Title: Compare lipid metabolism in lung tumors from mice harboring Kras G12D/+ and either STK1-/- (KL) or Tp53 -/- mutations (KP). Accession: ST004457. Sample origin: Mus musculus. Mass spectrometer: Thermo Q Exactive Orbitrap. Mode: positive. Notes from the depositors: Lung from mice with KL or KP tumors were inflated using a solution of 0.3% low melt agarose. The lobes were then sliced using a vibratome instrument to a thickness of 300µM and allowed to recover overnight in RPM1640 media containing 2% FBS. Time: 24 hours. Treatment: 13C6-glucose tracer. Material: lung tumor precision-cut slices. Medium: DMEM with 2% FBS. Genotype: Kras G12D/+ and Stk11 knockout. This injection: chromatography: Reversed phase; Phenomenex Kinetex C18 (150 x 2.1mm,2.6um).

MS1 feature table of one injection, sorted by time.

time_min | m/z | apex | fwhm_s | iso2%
11.82 | 951.820 | 1.4e6 | 5 | -
11.82 | 837.601 | 1.2e6 | 3 | -
11.82 | 1513.156 | 6.6e5 | 5 | -
11.83 | 814.594 | 4.8e6 | 4 | -
11.83 | 1512.099 | 4.1e6 | 4 | -
11.83 | 1624.172 | 2.3e6 | 2 | -
11.83 | 946.785 | 1.8e6 | 5 | -
11.83 | 840.590 | 1.5e6 | 4 | 84
11.83 | 1511.147 | 1.4e6 | 5 | -
11.83 | 1562.113 | 8.7e5 | 3 | -
11.83 | 844.525 | 8.1e5 | 4 | -
11.83 | 728.522 | 7.9e5 | 5 | -
11.84 | 841.577 | 3.9e6 | 8 | -
11.84 | 1623.168 | 1.3e6 | 2 | -
11.84 | 831.560 | 2.5e6 | 2 | -
11.84 | 1454.105 | 1.7e6 | 6 | -
11.84 | 788.558 | 1.2e6 | 3 | -
11.85 | 1527.109 | 5.6e6 | 8 | -
11.85 | 1601.175 | 3.3e6 | 3 | -
11.85 | 1573.090 | 3.1e6 | 4 | 67
11.85 | 1496.067 | 2.8e6 | 4 | -
11.85 | 1529.123 | 2.5e6 | 4 | -
11.86 | 804.551 | 5.6e6 | 9 | -
11.86 | 1570.083 | 3.5e6 | 3 | -
11.86 | 735.602 | 2.4e6 | 5 | 89
11.86 | 1599.169 | 2.0e6 | 4 | -
11.86 | 728.580 | 1.5e6 | 5 | -
11.86 | 815.577 | 8.5e5 | 4 | -
11.87 | 1493.124 | 7.1e6 | 8 | -
11.87 | 790.594 | 6.4e6 | 6 | -
11.87 | 1503.118 | 6.3e6 | 4 | 74
11.87 | 779.572 | 5.2e6 | 6 | 75
11.87 | 731.590 | 1.8e6 | 6 | -
11.87 | 1560.132 | 1.1e6 | 4 | -
11.88 | 1549.093 | 6.5e6 | 4 | -
11.88 | 1546.084 | 6.4e6 | 5 | -
11.88 | 1577.175 | 5.3e6 | 4 | -
11.88 | 777.565 | 3.8e6 | 6 | -
11.88 | 775.560 | 2.8e6 | 5 | -
11.88 | 1553.111 | 1.8e6 | 2 | -
11.88 | 734.600 | 1.6e6 | 5 | -
11.88 | 774.556 | 1.2e6 | 5 | -
11.89 | 1472.106 | 2.7e6 | 4 | -
11.89 | 623.502 | 1.1e6 | 7 | -
11.90 | 765.591 | 6.3e6 | 7 | -
11.90 | 1478.114 | 6.0e6 | 6 | 53
11.90 | 1551.167 | 5.8e6 | 4 | -
11.90 | 776.563 | 2.7e6 | 5 | -
11.90 | 702.582 | 2.1e6 | 3 | -
11.90 | 700.576 | 2.0e6 | 5 | -
11.90 | 696.562 | 1.9e6 | 4 | -
11.90 | 698.569 | 1.8e6 | 5 | -
11.90 | 867.629 | 9.5e5 | 4 | -
11.90 | 1505.167 | 9.2e5 | 3 | -
11.90 | 1503.161 | 7.5e5 | 4 | -
11.91 | 766.595 | 5.7e6 | 7 | -
11.91 | 1448.106 | 3.4e6 | 5 | -
11.91 | 1480.074 | 1.9e6 | 3 | 46
11.91 | 694.555 | 1.3e6 | 3 | -
11.91 | 747.516 | 1.0e6 | 7 | -
11.91 | 1529.174 | 6.8e6 | 5 | 103
11.91 | 781.556 | 4.0e6 | 8 | -
11.91 | 1527.166 | 3.6e6 | 6 | -
11.91 | 1528.111 | 3.4e6 | 7 | -
11.91 | 816.589 | 1.6e6 | 6 | -
11.91 | 1511.127 | 1.5e6 | 5 | -
11.91 | 772.548 | 1.1e6 | 7 | -
11.91 | 768.814 | 8.4e5 | 5 | -
11.92 | 1536.198 | 3.0e6 | 5 | 30
11.92 | 866.626 | 1.4e6 | 9 | -
11.92 | 824.580 | 1.1e6 | 6 | -
11.92 | 796.524 | 7.6e5 | 4 | -
11.93 | 772.527 | 5.6e6 | 8 | -
11.94 | 753.566 | 6.0e6 | 5 | -
11.94 | 752.563 | 3.8e6 | 6 | -
11.94 | 1480.036 | 3.6e6 | 4 | -
11.94 | 746.542 | 1.8e6 | 3 | -
11.94 | 727.558 | 1.8e6 | 6 | -
11.94 | 1504.036 | 1.4e6 | 5 | -
11.94 | 748.548 | 1.4e6 | 5 | -
11.94 | 1534.121 | 1.2e6 | 3 | -
11.94 | 1463.160 | 1.1e6 | 3 | -
11.94 | 817.591 | 1.1e6 | 7 | -
11.94 | 602.513 | 7.5e5 | 3 | -
11.95 | 1474.080 | 7.0e6 | 4 | 49
11.95 | 1450.119 | 6.0e6 | 5 | -
11.95 | 599.503 | 3.0e6 | 7 | -
11.95 | 750.557 | 2.4e6 | 6 | -
11.95 | 735.586 | 2.0e6 | 5 | -
11.95 | 779.638 | 8.9e5 | 6 | -
11.95 | 1435.047 | 7.2e5 | 3 | -
11.96 | 842.626 | 6.8e6 | 5 | 25
11.96 | 754.571 | 4.9e6 | 6 | -
11.96 | 1456.037 | 3.6e6 | 4 | 55
11.96 | 1483.046 | 3.5e6 | 4 | 44
11.96 | 1459.048 | 3.3e6 | 4 | 43
11.96 | 575.503 | 2.7e6 | 7 | -
11.96 | 845.636 | 2.1e6 | 4 | -
11.96 | 749.553 | 1.9e6 | 6 | -
11.96 | 747.546 | 1.7e6 | 4 | -
11.96 | 1472.068 | 1.2e6 | 7 | -
11.96 | 1507.091 | 1.1e6 | 3 | -
11.96 | 1459.148 | 9.6e5 | 3 | -
11.96 | 1462.159 | 7.2e5 | 4 | -
11.96 | 838.603 | 7.2e5 | 4 | -
11.96 | 578.513 | 6.5e5 | 4 | -
11.97 | 731.573 | 4.3e6 | 6 | -
11.97 | 751.560 | 4.3e6 | 4 | -
11.97 | 729.566 | 3.8e6 | 6 | -
11.97 | 730.570 | 3.1e6 | 5 | -
11.97 | 1453.131 | 2.9e6 | 5 | 43
11.97 | 698.580 | 2.9e6 | 5 | 93
11.97 | 733.578 | 2.7e6 | 4 | -
11.97 | 648.495 | 2.5e6 | 3 | -
11.97 | 706.606 | 2.0e6 | 6 | -
11.97 | 698.511 | 1.9e6 | 7 | -
11.97 | 762.505 | 1.7e6 | 7 | -
11.97 | 707.608 | 1.7e6 | 5 | -
11.97 | 726.556 | 1.4e6 | 6 | -
11.97 | 738.505 | 1.3e6 | 7 | -
11.97 | 750.533 | 1.3e6 | 5 | -
11.97 | 725.552 | 1.1e6 | 8 | -
11.97 | 1448.065 | 9.5e5 | 6 | -
11.97 | 723.546 | 9.1e5 | 5 | -
11.98 | 882.600 | 2.3e6 | 5 | -
11.98 | 728.562 | 2.3e6 | 6 | -
11.98 | 710.512 | 2.0e6 | 6 | -
11.98 | 800.579 | 2.0e6 | 5 | -
11.98 | 1572.101 | 1.6e6 | 6 | -
11.98 | 1424.105 | 1.3e6 | 4 | -
11.98 | 1432.036 | 1.0e6 | 5 | -
11.98 | 1548.098 | 4.2e6 | 7 | -
11.98 | 702.593 | 3.3e6 | 5 | 91
11.98 | 1507.137 | 1.9e6 | 6 | -
11.98 | 1482.045 | 1.5e6 | 8 | -
11.98 | 1530.050 | 1.2e6 | 4 | -
11.98 | 727.537 | 9.5e5 | 4 | -
11.98 | 1600.180 | 9.3e5 | 3 | -
11.98 | 1640.160 | 9.3e5 | 4 | 90
11.98 | 1468.115 | 9.1e5 | 7 | -
11.99 | 793.591 | 6.0e6 | 6 | -
11.99 | 1504.132 | 3.8e6 | 5 | -
11.99 | 753.607 | 2.9e6 | 5 | -
11.99 | 816.610 | 1.5e6 | 4 | -
11.99 | 757.606 | 1.5e6 | 4 | -
11.99 | 743.577 | 1.2e6 | 8 | -
11.99 | 649.498 | 8.0e5 | 4 | -
11.99 | 874.786 | 7.5e5 | 9 | -
12.00 | 823.635 | 5.2e6 | 6 | 96
12.00 | 822.632 | 3.5e6 | 5 | -
12.00 | 827.648 | 2.9e6 | 5 | -
12.00 | 819.622 | 2.8e6 | 5 | -
12.00 | 522.597 | 1.7e6 | 8 | -
12.00 | 788.543 | 1.6e6 | 10 | -
12.00 | 756.602 | 1.5e6 | 5 | -
12.00 | 730.538 | 1.4e6 | 5 | -
12.00 | 1487.084 | 1.2e6 | 4 | -
12.00 | 1510.164 | 1.2e6 | 3 | -
12.00 | 1532.148 | 1.1e6 | 6 | -
12.00 | 1601.126 | 8.3e5 | 3 | -
12.00 | 1598.113 | 8.1e5 | 3 | -
12.00 | 842.580 | 7.4e5 | 7 | -
12.00 | 739.509 | 7.2e5 | 4 | -
12.00 | 712.527 | 6.9e5 | 5 | -
12.01 | 1616.161 | 5.8e6 | 4 | 66
12.01 | 1572.170 | 3.0e6 | 6 | -
12.01 | 1552.115 | 2.9e6 | 6 | -
12.01 | 820.625 | 2.8e6 | 5 | -
12.01 | 781.620 | 1.3e6 | 6 | -
12.01 | 1531.054 | 1.0e6 | 5 | -
12.01 | 605.550 | 8.4e5 | 8 | -
12.01 | 755.599 | 7.6e5 | 6 | -
12.01 | 1486.076 | 7.5e5 | 3 | -
12.01 | 804.590 | 7.0e5 | 4 | -
12.01 | 699.515 | 7.0e5 | 5 | -
12.01 | 754.595 | 6.4e5 | 8 | -
12.02 | 821.629 | 4.0e6 | 4 | -
12.02 | 830.567 | 3.1e6 | 7 | -
12.02 | 1574.112 | 2.6e6 | 5 | 81
12.02 | 742.572 | 2.5e6 | 6 | -
12.02 | 859.652 | 2.4e6 | 6 | -
12.02 | 795.554 | 2.2e6 | 5 | -
12.02 | 818.619 | 1.4e6 | 5 | -
12.02 | 886.785 | 1.2e6 | 9 | -
12.02 | 971.788 | 1.1e6 | 7 | -
12.02 | 847.757 | 9.7e5 | 7 | -
12.02 | 627.535 | 8.4e5 | 3 | -
12.02 | 714.541 | 7.2e5 | 7 | -
12.03 | 763.626 | 2.0e6 | 4 | 45
12.03 | 760.613 | 1.6e6 | 3 | -
12.03 | 753.731 | 1.2e6 | 7 | -
12.03 | 1513.100 | 1.1e6 | 4 | -
12.03 | 863.788 | 8.2e5 | 5 | -
12.04 | 709.552 | 5.7e6 | 5 | -
12.04 | 1551.111 | 3.5e6 | 8 | -
12.04 | 861.610 | 2.6e6 | 6 | 38
12.04 | 750.544 | 2.4e6 | 4 | -
12.04 | 1531.145 | 2.2e6 | 6 | -
12.04 | 947.788 | 2.2e6 | 7 | -
12.04 | 1532.065 | 1.9e6 | 4 | 64
12.04 | 625.519 | 1.8e6 | 5 | -
12.04 | 1533.154 | 1.5e6 | 5 | -
12.04 | 1462.119 | 1.3e6 | 4 | -
12.04 | 1506.050 | 1.3e6 | 7 | -
12.04 | 974.817 | 1.2e6 | 9 | -
12.04 | 1498.126 | 1.1e6 | 5 | -
12.04 | 862.785 | 9.1e5 | 7 | -
12.04 | 789.546 | 8.1e5 | 6 | -
12.04 | 544.457 | 6.6e5 | 4 | -
12.04 | 1474.123 | 2.7e6 | 10 | -
12.04 | 704.522 | 2.4e6 | 6 | -
12.04 | 781.590 | 2.2e6 | 6 | -
12.04 | 719.605 | 2.2e6 | 4 | -
12.04 | 780.588 | 2.2e6 | 6 | -
12.04 | 788.519 | 1.9e6 | 5 | -
12.04 | 837.547 | 1.4e6 | 10 | -
12.04 | 813.546 | 1.4e6 | 9 | -
12.04 | 868.641 | 1.1e6 | 5 | -
12.04 | 1489.099 | 8.7e5 | 7 | -
12.04 | 887.789 | 8.3e5 | 4 | -
12.04 | 794.569 | 7.2e5 | 5 | -
12.04 | 840.554 | 7.1e5 | 5 | -
12.05 | 924.801 | 6.0e6 | 10 | -
12.05 | 601.519 | 1.8e6 | 3 | -
12.05 | 814.559 | 1.2e6 | 7 | -
12.05 | 951.820 | 8.9e5 | 6 | -
12.05 | 531.462 | 7.4e5 | 7 | -
12.06 | 896.770 | 4.0e6 | 9 | 24
12.06 | 970.785 | 1.7e6 | 7 | -
12.06 | 816.553 | 1.0e6 | 8 | -
12.06 | 1435.128 | 9.3e5 | 3 | -
12.06 | 523.600 | 9.2e5 | 7 | -
12.06 | 1432.073 | 7.8e5 | 3 | -
12.07 | 774.543 | 3.1e6 | 4 | -
12.07 | 1476.133 | 2.7e6 | 7 | -
12.07 | 752.728 | 1.9e6 | 8 | -
12.07 | 729.613 | 1.1e6 | 6 | -
12.07 | 932.864 | 1.0e6 | 8 | -
12.07 | 704.559 | 9.7e5 | 6 | -
12.07 | 733.627 | 8.4e5 | 7 | -
12.07 | 1464.135 | 7.8e5 | 3 | -
12.07 | 1441.047 | 6.9e5 | 3 | -
12.08 | 945.773 | 7.1e6 | 6 | -
12.08 | 837.609 | 6.4e6 | 5 | 29
12.08 | 858.600 | 6.4e6 | 7 | 25
12.08 | 797.627 | 2.9e6 | 4 | -
12.08 | 1508.140 | 2.7e6 | 4 | -
12.08 | 920.769 | 2.7e6 | 7 | -
12.08 | 836.543 | 2.6e6 | 9 | -
12.08 | 823.593 | 2.1e6 | 3 | -
12.08 | 950.816 | 1.9e6 | 7 | -
12.08 | 740.556 | 1.7e6 | 3 | -
12.08 | 754.536 | 1.7e6 | 10 | -
12.08 | 818.603 | 1.6e6 | 6 | -
12.08 | 736.528 | 1.6e6 | 5 | -
12.08 | 846.753 | 1.6e6 | 9 | -
12.08 | 906.790 | 1.6e6 | 5 | -
12.08 | 1523.120 | 1.2e6 | 4 | -
12.08 | 738.540 | 9.6e5 | 4 | -
12.08 | 728.601 | 9.6e5 | 6 | -
12.08 | 800.598 | 8.9e5 | 4 | -
12.08 | 686.552 | 7.1e5 | 3 | -
12.08 | 657.235 | 6.9e5 | 3 | -
12.09 | 801.642 | 5.2e6 | 3 | 61
12.09 | 1574.150 | 4.0e6 | 3 | 53
12.09 | 798.632 | 3.2e6 | 3 | -
12.09 | 800.638 | 3.2e6 | 4 | -
12.09 | 715.621 | 3.0e6 | 6 | -
12.09 | 768.588 | 3.0e6 | 9 | -
12.09 | 796.625 | 2.2e6 | 3 | -
12.09 | 795.620 | 2.0e6 | 3 | -
12.09 | 730.616 | 1.9e6 | 3 | -
12.09 | 1580.140 | 1.9e6 | 3 | -
12.09 | 794.619 | 1.6e6 | 3 | -
12.09 | 792.611 | 1.4e6 | 2 | -
12.09 | 1335.850 | 1.2e6 | 6 | -
12.09 | 774.592 | 9.8e5 | 5 | -
12.09 | 860.805 | 7.4e5 | 4 | -
12.10 | 1450.121 | 4.6e6 | 4 | -
12.10 | 1500.095 | 2.4e6 | 3 | -
12.10 | 1481.132 | 1.3e6 | 3 | -
12.10 | 1529.177 | 1.0e6 | 3 | -
12.10 | 1547.241 | 9.8e5 | 5 | -
12.10 | 533.492 | 8.5e5 | 3 | -
12.11 | 1466.116 | 3.9e6 | 8 | -
12.11 | 676.527 | 3.0e6 | 7 | -
12.11 | 1476.098 | 2.3e6 | 3 | 53
12.11 | 1408.074 | 2.1e6 | 5 | -
12.11 | 807.637 | 1.8e6 | 12 | -
12.11 | 1464.172 | 9.3e5 | 4 | -
12.11 | 1465.171 | 2.7e6 | 3 | 58
12.11 | 1531.191 | 2.0e6 | 3 | 81
12.11 | 1440.100 | 9.1e5 | 4 | -
12.12 | 724.999 | 1.1e6 | 7 | -
12.13 | 1518.298 | 9.9e5 | 3 | -
12.13 | 1538.182 | 7.5e5 | 4 | -
12.14 | 1441.102 | 7.3e5 | 3 | -
12.15 | 610.183 | 1.7e6 | 6 | -
12.15 | 612.181 | 1.0e6 | 3 | -
12.15 | 765.585 | 7.7e5 | 4 | -
12.16 | 769.686 | 4.0e6 | 7 | -
12.16 | 799.594 | 3.5e6 | 6 | -
12.16 | 1512.277 | 2.1e6 | 5 | 73
12.16 | 1531.149 | 2.0e6 | 3 | -
12.16 | 770.509 | 1.9e6 | 7 | -
12.16 | 1510.173 | 1.8e6 | 7 | -
12.16 | 744.331 | 1.2e6 | 7 | -
12.17 | 1496.047 | 6.2e6 | 4 | -
12.17 | 1508.265 | 2.1e6 | 5 | 96
12.17 | 778.536 | 1.6e6 | 8 | -
12.18 | 1513.184 | 2.0e6 | 8 | -
12.18 | 794.625 | 1.3e6 | 7 | -
12.18 | 1518.198 | 9.2e5 | 7 | -
12.18 | 797.588 | 5.8e6 | 4 | -
12.18 | 692.522 | 4.5e6 | 5 | -
12.18 | 1514.095 | 2.7e6 | 5 | -
12.18 | 800.597 | 1.5e6 | 5 | -
12.18 | 607.508 | 1.4e6 | 6 | -
12.18 | 1539.188 | 1.4e6 | 9 | 106
12.18 | 1532.145 | 1.2e6 | 4 | -
12.18 | 1507.092 | 7.2e5 | 7 | -
12.19 | 704.558 | 3.7e6 | 5 | -
12.19 | 1507.169 | 2.0e6 | 5 | -
12.19 | 695.531 | 1.9e6 | 5 | -
12.19 | 1558.156 | 1.7e6 | 3 | -
12.19 | 839.617 | 1.3e6 | 5 | -
12.19 | 1542.205 | 1.3e6 | 5 | -
12.20 | 754.537 | 3.8e6 | 5 | -
12.20 | 775.595 | 3.5e6 | 5 | -
12.20 | 1490.095 | 3.4e6 | 3 | -
12.20 | 771.513 | 1.2e6 | 6 | -
12.20 | 797.636 | 9.3e5 | 3 | -
12.20 | 690.543 | 9.2e5 | 5 | -
12.21 | 816.589 | 6.9e6 | 4 | -
12.21 | 1516.108 | 3.7e6 | 4 | -
12.21 | 1534.155 | 2.1e6 | 4 | -
12.21 | 693.525 | 2.0e6 | 5 | -
12.21 | 1576.167 | 1.2e6 | 6 | -
12.21 | 1519.205 | 9.2e5 | 5 | -
12.21 | 706.521 | 8.6e5 | 7 | -
12.21 | 925.805 | 8.5e5 | 3 | -
12.22 | 746.509 | 4.6e6 | 5 | -
12.22 | 1550.151 | 1.7e6 | 4 | -
12.22 | 861.668 | 1.3e6 | 3 | -
12.22 | 730.538 | 1.3e6 | 7 | -
12.22 | 1434.090 | 1.1e6 | 6 | -
12.22 | 1506.088 | 1.0e6 | 10 | -
12.22 | 502.292 | 7.4e5 | 2 | -
12.23 | 1536.171 | 4.7e6 | 3 | 51
12.23 | 583.508 | 4.1e6 | 6 | -
12.23 | 1435.094 | 2.2e6 | 4 | -
12.23 | 1560.172 | 1.5e6 | 6 | -
12.23 | 808.642 | 1.1e6 | 5 | -
12.24 | 1492.108 | 7.0e6 | 3 | -
12.24 | 757.622 | 6.4e6 | 6 | 16
12.24 | 706.574 | 5.8e6 | 5 | -
12.24 | 1498.059 | 3.4e6 | 8 | -
12.24 | 1424.048 | 2.8e6 | 4 | -
12.24 | 1525.250 | 2.0e6 | 5 | -
12.24 | 1515.214 | 1.7e6 | 5 | -
12.24 | 1478.074 | 1.2e6 | 6 | -
12.24 | 722.511 | 8.5e5 | 12 | -
12.25 | 1508.105 | 5.7e6 | 5 | -
12.25 | 1509.198 | 4.5e6 | 5 | 78
12.25 | 553.568 | 3.1e6 | 5 | -
12.25 | 1519.230 | 1.7e6 | 6 | -
12.25 | 1522.243 | 1.2e6 | 7 | 108
12.25 | 781.634 | 9.0e5 | 4 | -
12.25 | 1552.166 | 5.8e6 | 7 | -
12.25 | 571.578 | 2.6e6 | 5 | -
12.25 | 794.698 | 1.7e6 | 5 | -
12.25 | 1512.170 | 1.3e6 | 2 | -
12.25 | 1562.185 | 1.2e6 | 10 | -
12.26 | 783.661 | 4.2e6 | 7 | -
12.26 | 1534.118 | 3.1e6 | 6 | -
12.26 | 821.616 | 1.3e6 | 6 | -
12.26 | 1526.253 | 1.1e6 | 5 | -
12.27 | 788.678 | 6.7e6 | 5 | -
12.27 | 785.668 | 6.6e6 | 6 | -
12.27 | 786.671 | 6.2e6 | 7 | -
12.27 | 784.664 | 4.1e6 | 6 | -
12.27 | 1452.066 | 2.3e6 | 8 | -
12.27 | 795.701 | 2.3e6 | 6 | -
12.27 | 1514.215 | 2.0e6 | 6 | -
12.27 | 770.870 | 9.4e5 | 5 | -
12.28 | 1553.170 | 6.1e6 | 6 | -
12.28 | 793.695 | 4.4e6 | 7 | -
12.28 | 1578.182 | 2.7e6 | 7 | -
12.28 | 1464.115 | 2.3e6 | 9 | -
12.28 | 822.600 | 1.5e6 | 13 | -
12.28 | 823.603 | 1.5e6 | 6 | -
12.28 | 1426.058 | 1.2e6 | 8 | -
12.28 | 564.535 | 6.7e5 | 4 | -
12.29 | 746.596 | 6.6e6 | 6 | -
12.29 | 1489.127 | 5.8e6 | 6 | 42
12.29 | 1533.203 | 5.6e6 | 5 | -
12.29 | 1442.058 | 2.2e6 | 5 | 95
12.29 | 1493.134 | 1.9e6 | 5 | -
12.29 | 797.708 | 6.9e5 | 5 | -
12.29 | 546.524 | 6.9e5 | 4 | -
